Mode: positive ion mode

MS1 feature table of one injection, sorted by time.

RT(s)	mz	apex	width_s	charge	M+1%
636	398.342	6.8e3	2	-	-
636	391.774	6.6e3	2	-	-
636	462.824	6.5e3	2	-	-
636	316.913	6.5e3	2	-	-
636	548.405	6.5e3	2	-	-
636	432.811	6.4e3	2	-	-
636	362.237	6.3e3	4	-	-
636	491.218	6.0e3	2	-	-
636	388.820	6.0e3	3	-	-
636	116.970	5.8e3	2	-	-
636	91.007	5.7e3	4	-	-
636	339.289	5.6e3	2	-	-
636	102.954	5.4e3	2	-	-
636	386.767	5.3e3	2	-	-
636	492.227	5.3e3	2	-	-
637	90.506	5.2e4	3	-	-
637	91.504	2.3e4	4	-	-
637	242.913	2.2e4	2	-	-
637	299.889	1.8e4	3	-	-
637	463.261	1.8e4	2	-	-
637	99.512	1.7e4	4	-	-
637	505.235	1.7e4	2	2	52
637	182.961	1.6e4	2	-	-
637	605.548	1.5e4	2	-	-
637	603.532	1.4e4	3	-	-
637	265.900	1.3e4	1	-	-
637	468.294	1.2e4	2	2	60
637	577.517	1.1e4	2	-	-
637	100.509	9.4e3	3	-	-
637	132.902	6.6e3	3	-	-
637	629.546	6.6e3	3	-	-
637	320.145	6.4e3	2	-	-
637	639.279	6.1e3	3	-	-
637	462.248	6.0e3	2	-	-
637	56.966	5.8e3	14	-	-
637	163.989	3.0e4	2	-	-
637	124.956	2.3e4	4	-	-
637	115.962	2.2e4	6	-	-
637	627.534	2.1e4	3	1	44
637	186.955	1.5e4	6	-	-
